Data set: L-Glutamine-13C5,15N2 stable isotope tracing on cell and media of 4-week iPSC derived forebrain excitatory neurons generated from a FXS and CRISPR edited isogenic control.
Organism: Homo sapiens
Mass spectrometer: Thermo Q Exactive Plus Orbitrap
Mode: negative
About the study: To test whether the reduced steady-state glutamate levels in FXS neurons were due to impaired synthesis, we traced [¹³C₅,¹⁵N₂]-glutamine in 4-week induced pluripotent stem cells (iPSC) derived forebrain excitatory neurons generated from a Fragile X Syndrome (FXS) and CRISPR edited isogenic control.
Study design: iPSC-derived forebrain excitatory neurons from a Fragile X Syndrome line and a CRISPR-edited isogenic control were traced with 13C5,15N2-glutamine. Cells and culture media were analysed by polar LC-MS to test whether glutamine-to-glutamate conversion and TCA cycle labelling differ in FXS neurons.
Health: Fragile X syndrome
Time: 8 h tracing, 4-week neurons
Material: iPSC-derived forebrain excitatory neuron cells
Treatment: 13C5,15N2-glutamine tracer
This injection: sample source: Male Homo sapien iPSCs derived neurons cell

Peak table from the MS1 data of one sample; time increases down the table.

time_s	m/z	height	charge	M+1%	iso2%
760	145.051	1.5e5	-	-	-
760	192.911	9.3e4	-	-	-
767	129.091	2.3e5	1	9	-
769	115.075	5.0e5	-	-	-
769	180.957	9.8e4	-	-	-
775	341.192	3.3e5	1	14	-
776	107.035	5.0e5	-	-	-
776	157.051	1.3e5	-	-	-
777	91.029	2.6e5	-	-	-
777	145.051	2.2e5	-	-	-
779	173.095	9.0e4	-	-	-
780	131.089	1.8e5	-	-	-
782	173.096	1.2e5	-	-	-
783	521.328	4.3e5	1	22	6
783	174.101	2.3e5	-	-	-
783	565.294	2.0e5	-	-	-
783	213.084	1.8e5	-	-	-
783	179.124	1.8e5	-	-	-
783	695.440	9.6e4	1	31	6
783	195.050	8.8e4	-	-	-
783	391.180	2.5e5	-	-	-
785	115.075	5.1e5	-	-	-
785	156.077	3.6e5	-	-	-
785	515.221	1.1e5	1	26	-
785	347.216	4.1e5	1	14	-
786	91.029	2.3e5	-	-	-
788	178.059	4.3e5	-	-	-
788	94.992	2.1e5	-	-	-
789	258.082	1.8e5	-	-	-
789	308.155	1.3e5	1	16	-
789	391.168	9.5e4	-	-	-
789	211.060	8.9e4	-	-	-
790	115.075	4.9e5	1	9	-
790	87.007	2.5e5	-	-	-
793	253.077	1.6e5	-	-	-
795	83.024	4.5e5	-	-	-
795	128.034	3.7e5	-	-	-
796	91.029	2.6e5	-	-	-
798	154.946	6.9e5	-	-	-
798	235.079	3.0e5	-	-	-
798	301.051	1.5e5	-	-	-
799	174.954	1.6e5	-	-	-
801	173.957	2.5e5	-	-	-
803	91.029	4.1e5	-	-	-
803	136.050	2.2e5	-	-	-
803	130.040	2.0e5	-	-	-
805	107.035	8.6e5	-	-	-
805	112.936	5.0e5	-	-	-
805	145.051	4.4e5	-	-	-
805	132.056	4.2e5	-	-	-
805	122.035	3.0e5	-	-	-
805	118.040	2.6e5	-	-	-
805	148.051	2.5e5	-	-	-
805	134.035	2.5e5	-	-	-
805	120.056	2.2e5	-	-	-
805	92.024	2.0e5	-	-	-
805	157.051	1.9e5	-	-	-
805	121.051	1.9e5	-	-	-
805	133.051	1.7e5	-	-	-
805	90.008	1.7e5	-	-	-
805	175.062	1.7e5	-	-	-
805	159.067	1.6e5	-	-	-
805	171.067	1.6e5	-	-	-
805	107.024	1.5e5	-	-	-
805	150.066	1.4e5	-	-	-
805	124.050	1.4e5	-	-	-
805	147.067	1.3e5	-	-	-
805	108.019	1.3e5	-	-	-
805	93.008	1.2e5	-	-	-
805	160.051	1.2e5	-	-	-
805	162.066	1.1e5	-	-	-
805	189.077	1.1e5	-	-	-
805	272.883	1.1e5	-	-	-
805	177.077	1.1e5	-	-	-
805	187.062	1.1e5	-	-	-
805	202.073	1.0e5	-	-	-
805	186.078	1.0e5	-	-	-
805	119.024	1.0e5	-	-	-
805	146.035	9.7e4	-	-	-
805	149.046	9.6e4	-	-	-
805	133.040	8.8e4	-	-	-
812	166.053	4.2e5	-	-	-
812	94.992	2.4e5	-	-	-
815	115.075	4.7e5	-	-	-
816	145.051	1.8e5	-	-	-
827	128.034	3.0e5	-	-	-
828	119.024	1.2e5	-	-	-
828	202.073	1.1e5	-	-	-
830	145.051	5.8e5	-	-	-
830	132.056	5.8e5	-	-	-
830	91.029	4.8e5	-	-	-
830	122.035	4.2e5	-	-	-
830	148.051	3.6e5	-	-	-
830	134.035	3.3e5	-	-	-
830	120.056	2.8e5	-	-	-
830	118.040	2.6e5	-	-	-
830	133.051	2.6e5	-	-	-
830	130.040	2.4e5	-	-	-
830	157.051	2.2e5	-	-	-
830	90.008	2.1e5	-	-	-
830	124.050	2.0e5	-	-	-
830	159.067	2.0e5	-	-	-
830	171.067	1.9e5	-	-	-
830	110.035	1.7e5	-	-	-
830	162.066	1.7e5	-	-	-
830	189.077	1.6e5	-	-	-
830	147.067	1.6e5	-	-	-
830	125.034	1.5e5	-	-	-
830	186.078	1.4e5	-	-	-
830	187.062	1.4e5	-	-	-
830	93.008	1.4e5	-	-	-
830	146.035	1.2e5	-	-	-
830	164.046	1.2e5	-	-	-
830	160.051	1.1e5	-	-	-
830	152.046	1.1e5	-	-	-
830	133.040	1.1e5	-	-	-
830	173.046	1.1e5	-	-	-
830	172.062	1.0e5	-	-	-
830	177.077	1.0e5	-	-	-
830	114.018	9.0e4	-	-	-
831	96.976	2.4e5	-	-	-
832	113.023	3.9e5	-	-	-
832	129.091	2.3e5	-	-	-
832	87.007	2.2e5	-	-	-
837	91.029	3.7e5	-	-	-
840	149.046	1.1e5	-	-	-
840	138.066	9.8e4	-	-	-
840	144.056	9.2e4	-	-	-
843	100.984	2.2e5	-	-	-
846	136.051	3.0e5	-	-	-
846	92.024	2.8e5	-	-	-
846	121.051	2.4e5	-	-	-
846	150.066	1.9e5	-	-	-
846	107.024	1.8e5	-	-	-
846	175.062	1.7e5	-	-	-
846	108.019	1.5e5	-	-	-
846	123.019	8.7e4	-	-	-
848	166.053	4.3e5	-	-	-
851	140.965	1.2e5	-	-	-
857	93.033	3.7e5	-	-	-
859	91.029	4.1e5	-	-	-
861	113.023	3.5e5	-	-	-
866	91.029	2.6e5	-	-	-
869	74.992	2.6e5	-	-	-
869	131.034	2.5e5	-	-	-
872	156.942	1.1e5	-	-	-
876	166.053	4.7e5	-	-	-
876	136.050	3.4e5	-	-	-
876	113.023	3.3e5	-	-	-
876	74.992	2.7e5	-	-	-
883	180.957	2.8e5	-	-	-
885	122.035	7.9e5	-	-	-
885	131.035	7.2e5	-	-	-
885	134.035	6.4e5	-	-	-
885	136.050	6.2e5	-	-	-
885	118.040	6.2e5	-	-	-
885	157.051	4.9e5	-	-	-
885	130.040	4.9e5	-	-	-
885	105.045	4.9e5	-	-	-
885	133.051	4.5e5	-	-	-
885	171.067	4.4e5	-	-	-
885	90.008	4.2e5	-	-	-
885	93.008	3.1e5	-	-	-
885	187.062	2.8e5	-	-	-
885	119.024	2.8e5	-	-	-
885	173.046	2.6e5	-	-	-
885	172.062	2.5e5	-	-	-
885	202.073	2.5e5	-	-	-
885	146.035	2.5e5	-	-	-
885	144.056	2.4e5	-	-	-
885	164.046	2.4e5	-	-	-
885	133.040	2.2e5	-	-	-
885	116.024	2.0e5	-	-	-
885	198.078	1.9e5	-	-	-
885	146.071	1.9e5	-	-	-
885	135.055	1.9e5	-	-	-
885	214.073	1.7e5	-	-	-
885	216.089	1.7e5	-	-	-
885	178.061	1.6e5	-	-	-
885	174.066	1.6e5	-	-	-
885	191.056	1.5e5	-	-	-
885	184.062	1.5e5	-	-	-
885	108.055	1.5e5	-	-	-
885	188.057	1.5e5	-	-	-
885	120.019	1.4e5	-	-	-
885	158.046	1.3e5	-	-	-
885	205.072	1.3e5	-	-	-
885	176.046	1.2e5	-	-	-
885	135.019	1.2e5	-	-	-
885	147.030	1.2e5	-	-	-
885	196.062	1.1e5	-	-	-
885	89.013	1.1e5	-	-	-
885	158.035	1.1e5	-	-	-
885	217.073	1.1e5	-	-	-
885	135.030	1.1e5	-	-	-
885	183.067	1.1e5	-	-	-
885	225.089	1.1e5	-	-	-
885	203.057	1.0e5	-	-	-
885	161.082	1.0e5	-	-	-
885	213.089	1.0e5	-	-	-
885	203.093	1.0e5	-	-	-
885	158.071	9.8e4	-	-	-
885	149.035	9.7e4	-	-	-
885	174.078	9.6e4	-	-	-
885	165.077	9.5e4	-	-	-
885	159.030	9.1e4	-	-	-
886	93.033	4.0e5	-	-	-
886	160.051	2.8e5	-	-	-
886	173.082	2.0e5	-	-	-
886	190.073	1.6e5	-	-	-
886	228.089	1.4e5	-	-	-
886	156.056	1.2e5	-	-	-
886	200.057	1.2e5	-	-	-
886	191.093	1.2e5	-	-	-
886	133.059	1.1e5	-	-	-
886	255.100	1.1e5	1	3	-
886	119.060	1.0e5	-	-	-
886	243.100	1.0e5	-	-	-
886	142.040	9.6e4	-	-	-
886	169.051	9.1e4	-	-	-
886	226.073	8.9e4	-	-	-
892	136.050	3.0e5	-	-	-
896	92.024	8.4e5	-	-	-
896	120.056	7.8e5	-	-	-
896	121.051	7.2e5	-	-	-
896	159.067	6.4e5	-	-	-
896	107.024	6.3e5	-	-	-
896	175.062	6.1e5	-	-	-
896	150.066	6.0e5	-	-	-
896	108.019	5.4e5	-	-	-
896	124.050	5.3e5	-	-	-
896	110.035	4.9e5	-	-	-
896	162.066	4.8e5	-	-	-
896	147.067	4.6e5	-	-	-
896	186.078	4.5e5	-	-	-
896	189.077	4.5e5	-	-	-
896	93.008	4.4e5	-	-	-
896	137.035	4.2e5	-	-	-
896	149.046	4.1e5	-	-	-
896	125.034	3.8e5	-	-	-
896	146.035	3.4e5	-	-	-
896	111.019	3.4e5	-	-	-
896	116.024	3.0e5	-	-	-
896	152.046	2.8e5	-	-	-
896	138.066	2.7e5	-	-	-
896	177.077	2.7e5	-	-	-
896	166.061	2.6e5	-	-	-
896	139.050	2.5e5	-	-	-
896	201.078	2.5e5	-	-	-
896	140.045	2.3e5	-	-	-
896	214.073	2.2e5	-	-	-
896	123.019	2.2e5	-	-	-
896	96.008	2.2e5	-	-	-
896	138.030	2.1e5	-	-	-
896	150.030	2.0e5	-	-	-
896	114.018	1.9e5	-	-	-
896	134.071	1.8e5	-	-	-
896	147.030	1.7e5	-	-	-
896	210.078	1.7e5	-	-	-
896	135.030	1.7e5	-	-	-
896	228.089	1.6e5	-	-	-
896	158.046	1.6e5	-	-	-
896	183.067	1.5e5	-	-	-
896	135.067	1.5e5	-	-	-
896	151.061	1.5e5	-	-	-
896	96.055	1.5e5	-	-	-
896	156.056	1.4e5	-	-	-
896	203.093	1.4e5	-	-	-
896	160.062	1.4e5	-	-	-
896	200.094	1.3e5	-	-	-
896	176.057	1.3e5	-	-	-
896	225.089	1.3e5	-	-	-
896	98.035	1.3e5	-	-	-
896	164.082	1.3e5	-	-	-
896	162.078	1.3e5	-	-	-
896	162.030	1.3e5	-	-	-
896	243.100	1.2e5	-	-	-
896	232.084	1.2e5	-	-	-
896	159.030	1.1e5	-	-	-
896	177.041	1.1e5	-	-	-
896	230.104	1.0e5	-	-	-
896	226.073	1.0e5	-	-	-
896	141.066	1.0e5	-	-	-
896	241.084	9.6e4	-	-	-
896	84.019	9.5e4	-	-	-
896	220.084	9.2e4	-	-	-
896	244.084	9.1e4	-	-	-
896	141.030	8.8e4	-	-	-
896	237.090	8.8e4	-	-	-
907	74.992	2.6e5	-	-	-
908	406.903	1.5e5	-	-	-
911	121.028	4.5e5	-	-	-
911	154.086	1.0e5	-	-	-
912	226.073	1.4e5	-	-	-
914	108.019	8.6e5	-	-	-
914	94.003	4.6e5	-	-	-
914	117.019	3.4e5	-	-	-
914	96.008	3.1e5	-	-	-
914	115.039	3.1e5	-	-	-
914	76.003	2.2e5	-	-	-
914	137.046	2.2e5	-	-	-
914	104.024	1.6e5	-	-	-
914	115.014	1.4e5	-	-	-
914	97.003	1.4e5	-	-	-
914	84.019	1.3e5	-	-	-
914	94.040	1.2e5	-	-	-
914	129.029	9.0e4	-	-	-
915	228.089	2.5e5	1	16	-
915	230.104	1.4e5	-	-	-
915	72.992	1.1e5	-	-	-
915	253.084	8.8e4	-	-	-
922	94.003	7.4e5	-	-	-
922	115.014	2.6e5	-	-	-
922	109.003	1.9e5	-	-	-
922	127.014	1.7e5	-	-	-
923	250.948	1.0e5	-	-	-
924	281.116	9.7e4	-	-	-
925	172.062	7.5e5	-	-	-
925	191.057	5.9e5	-	-	-
925	214.073	5.6e5	-	-	-
925	173.082	5.3e5	-	-	-
925	174.066	4.7e5	-	-	-
925	210.078	4.0e5	-	-	-
925	185.082	3.8e5	-	-	-
925	203.057	3.7e5	-	-	-
925	200.057	3.6e5	-	-	-
925	199.062	3.6e5	-	-	-
925	177.041	3.5e5	-	-	-
925	158.035	3.4e5	-	-	-
925	165.077	3.4e5	-	-	-
925	183.067	3.4e5	-	-	-
925	200.094	3.3e5	-	-	-
925	217.073	3.3e5	-	-	-
925	135.066	3.2e5	-	-	-
925	156.056	3.1e5	-	-	-
925	203.093	3.0e5	-	-	-
925	191.093	3.0e5	-	-	-
925	169.051	2.9e5	-	-	-
925	162.030	2.8e5	-	-	-
925	133.059	2.7e5	-	-	-
925	213.089	2.7e5	-	-	-
925	142.040	2.6e5	-	-	-
925	212.094	2.6e5	-	-	-
925	218.068	2.5e5	-	-	-
925	199.073	2.4e5	-	-	-
925	147.055	2.4e5	-	-	-
925	153.030	2.3e5	-	-	-
925	158.071	2.2e5	-	-	-
925	213.078	2.1e5	-	-	-
925	176.082	2.1e5	-	-	-
925	146.046	2.0e5	-	-	-
925	182.046	2.0e5	-	-	-
925	215.093	1.9e5	-	-	-
925	132.039	1.7e5	-	-	-
925	186.067	1.7e5	-	-	-
925	215.057	1.6e5	-	-	-
925	122.071	1.5e5	-	-	-
925	164.057	1.5e5	-	-	-
925	163.050	1.5e5	-	-	-
925	145.040	1.3e5	-	-	-
925	216.052	1.3e5	-	-	-
925	197.083	1.3e5	-	-	-
925	176.065	1.3e5	-	-	-
925	149.082	1.2e5	-	-	-
925	195.051	1.2e5	-	-	-
925	211.062	1.2e5	-	-	-
925	99.007	1.1e5	-	-	-
925	188.082	1.0e5	-	-	-
925	197.046	8.7e4	-	-	-
927	166.061	7.0e5	-	-	-
927	179.056	6.1e5	-	-	-
927	135.055	6.1e5	-	-	-
927	111.055	6.1e5	-	-	-
927	158.046	5.5e5	-	-	-
927	204.088	4.6e5	-	-	-
927	159.030	4.3e5	-	-	-
927	232.084	3.0e5	-	-	-
927	155.045	2.9e5	-	-	-
927	226.073	2.7e5	-	-	-
927	182.056	2.7e5	-	-	-
927	243.100	2.6e5	-	-	-
927	241.084	2.6e5	1	3	-
927	84.019	2.4e5	-	-	-
927	148.062	2.4e5	-	-	-
927	180.041	2.4e5	-	-	-
927	119.035	2.2e5	-	-	-
927	240.089	2.1e5	-	-	-
927	167.057	2.1e5	-	-	-
927	220.084	2.1e5	-	-	-
927	123.038	2.0e5	-	-	-
927	167.045	2.0e5	-	-	-
927	135.038	1.8e5	-	-	-
927	253.084	1.7e5	-	-	-
927	207.052	1.7e5	-	-	-
927	239.105	1.7e5	-	-	-
927	237.089	1.6e5	-	-	-
927	234.099	1.6e5	-	-	-
927	267.100	1.6e5	-	-	-
927	269.116	1.5e5	-	-	-
927	229.073	1.5e5	-	-	-
